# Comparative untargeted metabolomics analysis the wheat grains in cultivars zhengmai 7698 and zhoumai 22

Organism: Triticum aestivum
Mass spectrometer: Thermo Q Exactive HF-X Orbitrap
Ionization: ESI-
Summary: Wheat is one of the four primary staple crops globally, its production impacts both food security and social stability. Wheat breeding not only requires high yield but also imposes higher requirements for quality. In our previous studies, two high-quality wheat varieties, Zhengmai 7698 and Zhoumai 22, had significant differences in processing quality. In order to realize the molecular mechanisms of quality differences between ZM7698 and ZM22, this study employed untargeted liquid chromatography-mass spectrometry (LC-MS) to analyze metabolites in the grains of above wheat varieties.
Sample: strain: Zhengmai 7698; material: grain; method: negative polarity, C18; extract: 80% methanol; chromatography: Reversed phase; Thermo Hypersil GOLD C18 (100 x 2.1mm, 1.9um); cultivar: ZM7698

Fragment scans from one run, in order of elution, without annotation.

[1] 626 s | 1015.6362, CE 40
- 206.8880 (412)
- 255.2367 (999)
- 300.9847 (455)
- 537.8235 (434)
- 602.9669 (526)
- 612.4573 (476)
- 625.3723 (491)
- 713.0007 (459)
- 935.4363 (544)

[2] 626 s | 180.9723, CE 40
- 112.9845 (999)
- 149.0089 (26)

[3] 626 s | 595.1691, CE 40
- 112.9845 (999)
- 152.9961 (38)
- 180.9727 (125)
- 248.9607 (153)
- 255.2328 (462)
- 300.9723 (53)
- 301.0158 (34)
- 323.2204 (442)
- 391.2086 (117)
- 459.2039 (144)

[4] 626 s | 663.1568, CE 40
- 65.8820 (120)
- 112.9845 (999)
- 248.9627 (181)
- 255.2368 (349)
- 256.7638 (136)
- 301.0018 (776)
- 323.2235 (209)
- 354.7861 (132)
- 544.6041 (141)
- 639.3195 (135)

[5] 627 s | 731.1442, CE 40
- 78.9587 (148)
- 112.9844 (692)
- 128.0593 (144)
- 164.8121 (136)
- 215.9389 (999)
- 215.9643 (415)
- 248.9624 (162)
- 255.2359 (321)
- 300.9780 (292)
- 301.0137 (187)
- 323.2250 (160)
- 437.8378 (145)
- 448.1508 (141)
- 459.2103 (142)
- 460.2813 (135)

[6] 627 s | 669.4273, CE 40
- 78.9580 (183)
- 112.9856 (158)
- 152.9962 (181)
- 255.2327 (999)
- 277.2220 (88)
- 300.9783 (785)
- 301.0212 (171)
- 323.2196 (565)
- 329.9876 (99)
- 391.2301 (269)
- 434.2222 (91)
- 472.3411 (91)
- 548.6315 (92)
- 625.7999 (110)

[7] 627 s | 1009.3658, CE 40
- 76.9310 (307)
- 300.9623 (943)
- 301.0206 (999)
- 345.4198 (371)
- 369.3996 (321)
- 389.8825 (304)
- 711.6811 (348)
- 713.5306 (338)

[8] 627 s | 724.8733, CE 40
- 83.1076 (394)
- 112.9849 (607)
- 159.0117 (307)
- 255.2348 (350)
- 301.0078 (999)
- 409.1481 (315)

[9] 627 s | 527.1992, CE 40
- 112.9846 (999)
- 152.9969 (40)
- 180.9724 (110)
- 214.9034 (40)
- 214.9299 (116)
- 248.9632 (43)
- 255.2054 (21)
- 255.2331 (607)
- 300.9734 (27)
- 301.0125 (26)
- 323.2207 (616)
- 391.2145 (127)
- 459.2101 (103)

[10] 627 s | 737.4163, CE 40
- 112.9855 (405)
- 228.2319 (242)
- 255.2364 (756)
- 301.0052 (999)
- 323.2255 (891)
- 675.5946 (305)
- 678.5265 (293)

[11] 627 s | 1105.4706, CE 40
- 78.0266 (130)
- 300.9786 (999)
- 312.7701 (186)
- 710.0170 (330)
- 833.5302 (382)

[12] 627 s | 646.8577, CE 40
- 97.8911 (394)
- 227.7455 (345)
- 233.0863 (440)
- 300.9713 (687)
- 301.0102 (999)
- 494.2202 (435)
- 581.8682 (441)

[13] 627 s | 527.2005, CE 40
- 112.9845 (999)
- 152.9971 (44)
- 180.9723 (125)
- 248.9646 (58)
- 255.2331 (684)
- 300.9779 (31)
- 323.2206 (611)
- 391.2172 (137)
- 459.2117 (138)

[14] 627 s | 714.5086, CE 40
- 78.9579 (234)
- 152.9949 (340)
- 255.2330 (999)
- 300.9838 (29)
- 458.2710 (36)
- 714.5091 (501)

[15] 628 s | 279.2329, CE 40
- 218.9899 (9)
- 238.9961 (12)
- 259.0004 (9)
- 261.2261 (7)
- 279.2331 (999)

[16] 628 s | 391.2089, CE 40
- 112.9845 (29)
- 152.9951 (160)
- 255.2330 (999)
- 300.9888 (26)
- 323.2209 (47)

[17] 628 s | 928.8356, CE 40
- 113.4348 (121)
- 194.0333 (129)
- 203.7129 (150)
- 300.9898 (999)
- 710.2548 (342)

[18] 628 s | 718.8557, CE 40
- 78.9580 (405)
- 152.9963 (397)
- 198.1109 (194)
- 229.2093 (225)
- 255.2364 (549)
- 256.2401 (668)
- 257.2411 (263)
- 300.9814 (999)
- 314.0992 (212)
- 326.9890 (208)
- 452.0505 (213)

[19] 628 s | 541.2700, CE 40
- 132.9808 (40)
- 205.1422 (37)
- 205.1626 (124)
- 215.0590 (142)
- 215.0851 (382)
- 288.7310 (38)
- 300.9660 (66)
- 301.0059 (80)
- 360.7471 (44)
- 457.2597 (54)
- 473.2828 (999)

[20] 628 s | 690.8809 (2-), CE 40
- 103.7128 (46)
- 134.9538 (43)
- 190.1255 (46)
- 213.3913 (999)
- 272.9505 (53)
- 300.9905 (271)
- 334.2904 (45)
- 452.3679 (51)
- 504.6677 (44)

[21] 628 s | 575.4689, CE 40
- 61.9838 (103)
- 112.9853 (119)
- 126.1333 (118)
- 279.2331 (999)
- 300.9994 (710)
- 313.2425 (334)
- 373.6597 (99)
- 396.7699 (98)

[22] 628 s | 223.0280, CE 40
- 74.9896 (87)
- 93.0000 (19)
- 116.9958 (7)
- 149.0087 (77)
- 150.9896 (5)
- 154.9950 (5)
- 182.9899 (8)
- 202.9956 (10)
- 206.9968 (42)
- 223.0281 (999)

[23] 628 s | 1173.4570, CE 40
- 205.0275 (122)
- 205.2523 (121)
- 300.9924 (999)
- 705.4725 (108)
- 709.9824 (237)
- 833.5257 (126)

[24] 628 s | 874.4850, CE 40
- 279.2361 (295)
- 300.9699 (999)
- 301.0130 (959)
- 305.8472 (262)
- 474.6542 (263)
- 709.9941 (666)
- 787.6957 (258)

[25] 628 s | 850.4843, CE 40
- 300.9658 (360)
- 301.0071 (999)
- 509.5500 (211)
- 709.9988 (394)
- 755.5436 (183)

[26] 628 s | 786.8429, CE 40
- 132.9625 (107)
- 216.1840 (999)
- 260.8081 (110)
- 300.9893 (308)
- 398.8105 (130)
- 466.0604 (130)

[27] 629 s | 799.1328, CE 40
- 112.9849 (411)
- 214.7631 (704)
- 300.9794 (999)
- 301.0143 (584)
- 719.0519 (418)
- 758.2073 (340)

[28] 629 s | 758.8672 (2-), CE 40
- 124.1420 (186)
- 124.5477 (164)
- 241.0082 (180)
- 249.0526 (166)
- 255.2328 (242)
- 256.2352 (202)
- 300.9832 (999)
- 710.8394 (356)

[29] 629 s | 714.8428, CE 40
- 78.9579 (322)
- 96.9694 (27)
- 152.9950 (369)
- 255.2052 (41)
- 255.2330 (999)
- 300.9680 (36)
- 301.0100 (40)
- 458.2735 (37)
- 710.9973 (35)

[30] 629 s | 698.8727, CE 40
- 62.5625 (191)
- 66.1107 (106)
- 68.8013 (90)
- 78.9329 (90)
- 89.7579 (102)
- 137.4143 (109)
- 300.9942 (999)
- 325.9131 (116)
